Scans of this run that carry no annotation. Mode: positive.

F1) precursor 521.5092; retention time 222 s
over 33%:
498.4923,507.4958
8 to 33%:
95.0108,261.0597,333.1451,392.7146,433.9473,459.0192,498.9894,507.9899

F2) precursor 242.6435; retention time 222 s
over 33%:
84.0820,84.9625,134.0439,155.0935,166.0628,185.1363,203.0329,237.1349,240.1748,241.1067

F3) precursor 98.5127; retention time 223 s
over 33%:
77.9998,87.0048,96.0117
8 to 33%:
78.9512,88.0048,88.0234
up to 8%:
90.0018

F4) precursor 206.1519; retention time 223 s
over 33%:
206.1526
8 to 33%:
79.0627,85.0661,100.9937,105.9365,116.0571,125.9915,158.0615,176.1419,203.0589

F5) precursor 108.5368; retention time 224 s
over 33%:
87.0054
8 to 33%:
77.0214,77.9980,86.0092,88.0232,96.0103,97.0027,97.9920,99.0050
up to 8%:
85.0122

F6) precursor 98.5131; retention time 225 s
over 33%:
87.0061,96.0099
8 to 33%:
78.0012

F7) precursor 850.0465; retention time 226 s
over 33%:
807.9986
8 to 33%:
227.9250,228.9086,452.9568,675.9821,809.0035,850.0456
up to 8%:
248.9192,451.9559,573.2107

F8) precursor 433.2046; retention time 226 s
over 33%:
433.2034
8 to 33%:
178.9768,235.0928,250.8514,262.0317,269.0327,280.9285,296.1918,308.1414,431.1858

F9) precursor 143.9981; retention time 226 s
over 33%:
121.9669
8 to 33%:
84.9605,115.0232,122.0186,131.9622
up to 8%:
95.0506,100.9769,102.9712,127.0075,131.0352

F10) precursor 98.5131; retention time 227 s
over 33%:
87.0057,96.0096
8 to 33%:
77.9994,86.8956,97.0103
up to 8%:
86.0092,87.0669

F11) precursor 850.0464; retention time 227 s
over 33%:
808.0004
8 to 33%:
228.9115,675.9929,809.0094,850.0425
up to 8%:
245.9331,538.6617,563.9702,619.3880,810.0155

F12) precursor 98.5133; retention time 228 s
over 33%:
87.0046
8 to 33%:
77.9992,96.0107
up to 8%:
88.0214

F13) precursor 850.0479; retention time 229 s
over 33%:
807.9985
8 to 33%:
359.9403,809.0072,850.0474
up to 8%:
175.9884,236.9622,245.9386,512.2060,654.8124,807.5926

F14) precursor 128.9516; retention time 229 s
over 33%:
128.9513
8 to 33%:
82.9967,84.0740,86.9566,88.9685,105.9649,111.0475,116.9507,118.0463
up to 8%:
117.9432

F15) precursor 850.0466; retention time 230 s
over 33%:
808.0013
8 to 33%:
431.9557,808.9954,850.0547
up to 8%:
227.9251,368.6733,552.8933,655.9752,766.8183,810.0106

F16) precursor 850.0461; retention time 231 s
over 33%:
808.0056
8 to 33%:
212.9111,245.9342,809.0063
up to 8%:
227.9261,345.3349,385.9774,431.9457,563.9664,695.9919

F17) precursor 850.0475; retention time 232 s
over 33%:
807.9957
8 to 33%:
175.9901,228.9105,808.9949,810.0112,850.0485
up to 8%:
246.9182,319.9322,339.9435,809.0581

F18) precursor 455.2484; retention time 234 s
over 33%:
455.2502
8 to 33%:
87.0457,89.0608,111.0450,155.0709,199.0972,218.1158,331.1733,367.1963,389.0546

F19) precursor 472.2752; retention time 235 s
over 33%:
455.2476
8 to 33%:
111.0442,130.0531,139.0096,155.0756,193.0490,260.0478,285.1309,320.9270,456.2625

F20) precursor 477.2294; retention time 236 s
over 33%:
477.2285
8 to 33%:
120.0850,157.0156,167.0049,184.0738,192.8866,234.1079,282.9736,293.0214,319.1086

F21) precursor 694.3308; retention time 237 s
over 33%:
694.3353
8 to 33%:
181.0670,185.0918,255.0679,282.8868,416.9621,425.9348,453.7348,559.0629,613.0178

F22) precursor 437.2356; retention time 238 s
over 33%:
437.2342
8 to 33%:
120.0841,265.0961,415.2080
up to 8%:
188.9883,194.0085,237.1340,275.1241,346.6549,363.1427

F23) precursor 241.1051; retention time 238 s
over 33%:
241.1056
8 to 33%:
135.9206,168.9817,181.0761,184.0790,189.0455,205.1148,215.1151,224.1250,225.0749

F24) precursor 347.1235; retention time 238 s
over 33%:
347.1255
8 to 33%:
213.1021,214.0805,222.0860,226.0889,241.0955,259.1061,283.1064,287.1013,301.1164

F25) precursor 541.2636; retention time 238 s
over 33%:
498.4893,507.4987,508.0019
8 to 33%:
95.0126,255.0680,347.2203,365.2263,386.9962,498.9938,509.9897

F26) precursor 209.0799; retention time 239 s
over 33%:
125.9861,164.0721,191.0736,192.0650,209.0817
8 to 33%:
84.9593,107.0836,123.0420,143.9956,186.0518

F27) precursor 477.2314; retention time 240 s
over 33%:
477.2282
8 to 33%:
184.0772,203.1010,312.0932,316.9295,329.0009,331.2257,379.1194,387.6533,393.6807

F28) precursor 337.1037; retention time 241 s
over 33%:
337.0999
8 to 33%:
84.0829,101.0596,121.8814,183.9734,214.8243,234.2798,269.0217,297.1060,315.6653

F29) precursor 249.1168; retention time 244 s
over 33%:
249.1173
8 to 33%:
146.0600,227.1021
up to 8%:
111.0851,139.0555,177.0284,184.9916,194.0813,211.0131,233.0692

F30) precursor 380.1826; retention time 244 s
over 33%:
120.0837,235.1081,263.0978
8 to 33%:
130.1662,163.0407,193.0866,220.0968,350.1237,367.0942,380.1779

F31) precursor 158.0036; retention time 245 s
over 33%:
106.9933,116.9766,125.0026
8 to 33%:
128.9515,158.0061
up to 8%:
78.9995,113.9669,132.0474,135.9474,141.0909

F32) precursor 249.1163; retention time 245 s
over 33%:
249.1159
8 to 33%:
133.0036,146.0581,148.9837,156.9783,174.0542,199.0266,205.1110,226.0022,243.0217

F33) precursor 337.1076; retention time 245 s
over 33%:
337.1070
8 to 33%:
123.0847,242.0022,247.9880,250.1127,250.1463,259.1015,266.8126,318.0964,318.1406

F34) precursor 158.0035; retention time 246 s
over 33%:
106.9929,116.9775,125.0028,158.0045
8 to 33%:
146.9608
up to 8%:
117.9368,128.9530

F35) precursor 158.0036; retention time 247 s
over 33%:
106.9928,116.9768,125.0027,158.0045
up to 8%:
78.9991,128.9553,134.9865

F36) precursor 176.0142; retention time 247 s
over 33%:
158.0050,176.0140
8 to 33%:
113.9632,116.9734,125.0027,128.9967,131.0035,133.9389,137.0543,153.0967

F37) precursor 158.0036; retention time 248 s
over 33%:
106.9925,116.9765,125.0039
8 to 33%:
158.0036
up to 8%:
78.9979,97.0089,128.9528

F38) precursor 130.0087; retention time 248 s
over 33%:
78.9979,86.0188,97.0088,130.0083
8 to 33%:
88.9827,102.0124,120.0223
up to 8%:
85.9055,104.0310,106.9918

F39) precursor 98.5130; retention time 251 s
over 33%:
87.0040,96.0100
8 to 33%:
96.0325,97.0100

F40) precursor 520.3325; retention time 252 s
over 33%:
89.0603,133.0863,503.3053,520.3307
8 to 33%:
134.0890,177.1144,504.3110
up to 8%:
175.0960,221.1381,505.3180

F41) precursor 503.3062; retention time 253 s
over 33%:
89.0608,133.0877,177.1127,503.3029
8 to 33%:
161.1438,195.1236,270.1434,283.1779,301.9896,416.2577

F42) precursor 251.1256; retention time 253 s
over 33%:
146.0631,174.0547,251.1270
8 to 33%:
110.0727,131.0056,170.0205,175.0593,193.0909,206.0836,219.0747

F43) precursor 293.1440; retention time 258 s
over 33%:
293.1432
8 to 33%:
233.0690,271.1312
up to 8%:
145.0196,161.0663,163.0285,189.0430,205.0913,227.1075,240.1164

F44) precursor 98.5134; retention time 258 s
over 33%:
87.0046,96.0107
8 to 33%:
78.0019,81.9998,82.9936,95.0153

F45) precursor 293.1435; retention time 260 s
over 33%:
293.1429
8 to 33%:
158.0385,173.9641,174.0744,221.0497,229.0399,249.0776,270.0296,271.1283,291.1242

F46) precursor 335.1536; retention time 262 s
over 33%:
335.1544
8 to 33%:
313.1414
up to 8%:
145.0193,163.0280,183.0795,189.0444,233.0701,238.1007,251.0792,269.1155

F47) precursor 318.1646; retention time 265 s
over 33%:
318.1654
8 to 33%:
236.8620
up to 8%:
89.0624,91.0555,110.0733,144.0782,177.1102,254.1252,282.9389,316.1565

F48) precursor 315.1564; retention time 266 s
over 33%:
135.0806,315.1548
8 to 33%:
111.0441,147.0663,149.0626,165.0771,173.0720,184.0500,293.1419,299.1505

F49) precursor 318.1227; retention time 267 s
over 33%:
184.0498,251.0872
8 to 33%:
129.0565,135.0805,147.0648,165.0761,193.0569,239.0465,283.1086
up to 8%:
221.0345

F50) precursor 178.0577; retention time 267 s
over 33%:
107.0858,135.0804,178.0578
8 to 33%:
98.9784,108.0858,120.0276,124.9927,137.1322,157.0587,165.0493

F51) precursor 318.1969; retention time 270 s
over 33%:
89.0611,102.0686,133.0874
8 to 33%:
80.0552,124.0812,155.1000,177.1119,221.1380
up to 8%:
90.0669,111.0730

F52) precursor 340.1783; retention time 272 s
over 33%:
340.1782
8 to 33%:
338.1694
up to 8%:
101.0130,109.1020,120.0488,150.1249,167.0900,169.0199,296.9929,301.0895

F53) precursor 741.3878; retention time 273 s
over 33%:
741.3876
up to 8%:
89.0609,720.4059,737.4437,738.4363,739.4377

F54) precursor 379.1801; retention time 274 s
over 33%:
379.1805
8 to 33%:
89.0606,133.0859
up to 8%:
99.0442,145.0163,177.1128,230.1146,277.0981,357.1670,371.1984

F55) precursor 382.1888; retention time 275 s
over 33%:
382.1884
up to 8%:
89.0603,99.0466,133.0863,144.0742,166.0919,347.1663,371.7037,379.1769,379.6784

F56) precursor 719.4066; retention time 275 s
over 33%:
717.3649,719.4086
8 to 33%:
89.0609,133.0843,155.0686,177.1126
up to 8%:
99.0478,111.0432,287.1505,393.2112

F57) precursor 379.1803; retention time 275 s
over 33%:
379.1814
8 to 33%:
89.0614,99.0446,111.0460,133.0884,189.0445,305.1598,371.2026
up to 8%:
331.1676,347.1782

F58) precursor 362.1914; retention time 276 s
over 33%:
362.1913
up to 8%:
89.0614,133.0885,144.0778,145.0198,177.1125,233.0713,359.6874,360.1822,360.6825

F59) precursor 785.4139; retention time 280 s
over 33%:
785.4136
8 to 33%:
570.2432
up to 8%:
89.0600,133.0875,496.2797,532.3018,571.2552,723.4315,764.4518,781.4487

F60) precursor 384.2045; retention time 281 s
over 33%:
384.2041
8 to 33%:
381.7000
up to 8%:
89.0597,90.0639,133.0887,166.0890,177.1147,188.1051,382.1992,382.6910

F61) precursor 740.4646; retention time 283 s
over 33%:
740.4600
8 to 33%:
89.0597,133.0853,221.1396,504.2160,534.2313,569.2392,570.2372,723.4450,724.4359

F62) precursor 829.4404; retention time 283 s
over 33%:
829.4404
up to 8%:
89.0619,133.0869,177.1106,808.4628,809.4557,810.4683,825.4816,826.4763,827.4877

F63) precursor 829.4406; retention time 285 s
over 33%:
829.4418
up to 8%:
89.0583,133.0858,377.1305,506.2041,676.5730,767.4520,808.4705,825.4761,826.4822

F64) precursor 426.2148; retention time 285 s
over 33%:
426.2153
8 to 33%:
89.0606,423.7065
up to 8%:
133.0864,144.0782,188.0997,210.1115,395.2217,401.6911,424.2080

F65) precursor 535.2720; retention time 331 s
over 33%:
462.2676,480.2759,481.2397,498.2889
8 to 33%:
148.0057,319.2401,337.2533,463.2655,500.2132,520.2685

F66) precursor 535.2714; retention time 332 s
over 33%:
148.0055,462.2660,463.2712
8 to 33%:
337.2528,480.2821,481.2399,481.7442,498.2900,500.2148,518.2252

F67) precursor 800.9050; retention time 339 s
over 33%:
462.2671,516.1868
8 to 33%:
126.0229,337.2530,463.2690,480.2806,498.2899,514.1833,517.1873,534.1944

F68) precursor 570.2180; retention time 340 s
over 33%:
516.1863,570.2180
8 to 33%:
500.1495,514.1689,515.1594,517.1877,534.1940,535.2072,552.2035
up to 8%:
568.3221

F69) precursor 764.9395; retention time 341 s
over 33%:
337.2545,462.2676,480.2780,498.2869
8 to 33%:
126.0238,227.1443,319.2416,463.2708,499.2943,516.2975

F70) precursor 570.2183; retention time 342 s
over 33%:
516.1846,570.2206
8 to 33%:
514.1865,517.1914,518.1807,533.1930,534.1995,535.1963,551.2059,552.2068

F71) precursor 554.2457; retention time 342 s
over 33%:
554.2458
8 to 33%:
500.2133,518.2237,536.2344
up to 8%:
204.9698,248.0273,501.2164,502.2175,519.2283,537.2358

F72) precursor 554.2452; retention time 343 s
over 33%:
554.2460
8 to 33%:
500.2157,536.2361
up to 8%:
501.2130,502.2206,518.2219,519.2249,520.2249,537.2437,538.2363

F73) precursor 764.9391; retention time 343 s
over 33%:
462.2670,498.2862
8 to 33%:
126.0233,208.0648,213.1666,337.2515,463.2721,480.2764,481.2852,499.2893

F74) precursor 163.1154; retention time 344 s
over 33%:
111.0386,134.9765,140.0579,163.1146
8 to 33%:
110.0409,119.0444,131.0531,137.0567,139.0487,150.0628

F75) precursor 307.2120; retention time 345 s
over 33%:
121.0136,137.0088,153.0046,171.0126,307.2121
8 to 33%:
138.0078,155.0169,223.1184,239.1113,279.1088

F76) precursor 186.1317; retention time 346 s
over 33%:
163.1156
8 to 33%:
127.0950,145.1047,181.1228,186.1299
up to 8%:
79.0219,99.0642,107.0527,164.1165

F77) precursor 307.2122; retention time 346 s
over 33%:
121.0133,137.0112,307.2129
8 to 33%:
107.0876,171.0163,211.1413,279.1118,288.1139,297.0767,305.1337

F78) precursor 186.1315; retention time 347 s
over 33%:
145.1029,163.1160
8 to 33%:
75.0281,127.0917,146.9594,163.9418,167.1431,181.1263
up to 8%:
123.1209,144.9780

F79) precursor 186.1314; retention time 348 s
over 33%:
163.1157,186.1340
8 to 33%:
100.0646,109.0993,127.0966,128.9431,139.9892,145.1060,181.1244,183.1281

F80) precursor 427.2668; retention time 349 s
over 33%:
427.2713
8 to 33%:
425.2099
up to 8%:
105.0757,131.0900,201.0577,279.1277,291.0884,308.7942,332.1000,347.9871

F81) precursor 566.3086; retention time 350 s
over 33%:
184.0742
8 to 33%:
104.1091,148.0046,516.1836,534.1934
up to 8%:
124.9993,234.0684,498.1430,525.1742,552.2321

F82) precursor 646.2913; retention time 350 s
over 33%:
554.2457
8 to 33%:
500.2154,518.2191,536.2280,537.2358,555.2481,556.2344,573.2570
up to 8%:
133.0903,572.2471

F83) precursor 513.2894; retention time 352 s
over 33%:
337.2539,462.2667,480.2776
8 to 33%:
126.0217,199.1481,208.0654,338.2565,433.3324,463.2695,498.2935

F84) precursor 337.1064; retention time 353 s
over 33%:
151.8879,167.1044,189.0712,270.9267,272.0982,274.0398,277.1097,284.0682,317.1756,334.6892

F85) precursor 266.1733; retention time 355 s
over 33%:
266.1716
8 to 33%:
83.0623,98.9767,107.0328,179.8676,186.1026,219.8555,225.0282,242.8699,255.0366

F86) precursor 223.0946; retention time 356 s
over 33%:
223.0948
8 to 33%:
159.9698,219.0198
up to 8%:
135.0393,139.9644,141.9570,183.0004,187.1012,202.1220,205.0815

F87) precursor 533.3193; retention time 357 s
over 33%:
182.9963,185.1352,299.2435,381.3093,382.3217,399.3281,415.3212,417.3382,479.2933,497.2895

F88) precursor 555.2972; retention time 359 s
over 33%:
104.1084,184.0730,475.3385,552.3272,553.3314
8 to 33%:
457.3303,476.3455,502.2917,520.3133,534.3129

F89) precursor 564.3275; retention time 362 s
over 33%:
393.3157,411.3264,429.3362,447.3460
8 to 33%:
281.2249,394.3208,412.3308,430.3392,448.3526,543.2321

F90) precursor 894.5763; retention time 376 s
over 33%:
464.2834,482.2964
8 to 33%:
126.0234,339.2709,465.2858,500.3034
up to 8%:
133.1024,201.1642,321.2593,483.2910

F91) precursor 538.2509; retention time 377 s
over 33%:
538.2510
8 to 33%:
502.2315,503.2315,520.2395
up to 8%:
486.1974,504.2304,507.4981,521.2422,522.2401,536.2305

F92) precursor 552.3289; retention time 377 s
over 33%:
184.0743,552.3276
8 to 33%:
104.1084,518.1999,534.3181,550.3164
up to 8%:
86.0973,185.0768,412.2167,452.2383

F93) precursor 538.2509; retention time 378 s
over 33%:
538.2519
8 to 33%:
502.2307,503.2347,520.2399
up to 8%:
498.4879,504.2251,507.4971,521.2449,522.2473,522.3235

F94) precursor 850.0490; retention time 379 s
over 33%:
808.0015
8 to 33%:
228.9102,464.2820,502.2262,520.2516,538.2512,809.0120,850.0382
up to 8%:
319.9281,523.9476

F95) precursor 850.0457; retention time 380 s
over 33%:
807.9991
8 to 33%:
675.9928,809.0009,850.0555
up to 8%:
184.0781,319.9323,431.9583,451.2514,538.2451,569.2415

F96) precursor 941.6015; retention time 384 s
over 33%:
399.3243,400.3307,417.3371,497.2910
8 to 33%:
159.1154,418.3356,479.2793,498.3004,515.3000,533.3231

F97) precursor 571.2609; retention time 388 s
over 33%:
571.2617
8 to 33%:
184.0750
up to 8%:
419.2645,437.2729,455.2819,475.3409,517.2273,553.2475,554.2609,555.2915

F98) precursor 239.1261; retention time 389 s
over 33%:
239.1255
8 to 33%:
121.1022,168.0581
up to 8%:
97.0996,117.0166,123.0788,148.0903,163.1088,168.9826,184.0577

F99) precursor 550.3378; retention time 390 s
over 33%:
184.0743
8 to 33%:
104.1059,125.0027,475.3311
up to 8%:
145.0989,185.0784,259.1796,399.3207,526.9935,536.2290

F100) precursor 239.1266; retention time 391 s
over 33%:
126.0244,239.1255
8 to 33%:
89.0619,109.1005,180.1051,181.0838,183.1103,205.0005,221.1470,237.1561

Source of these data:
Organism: Mus musculus
Acquired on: maXis 4G
Preparation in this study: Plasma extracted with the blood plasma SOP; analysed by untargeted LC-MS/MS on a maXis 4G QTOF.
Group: germ-free mouse
Dataset: Nobel twin study blood plasma
Repository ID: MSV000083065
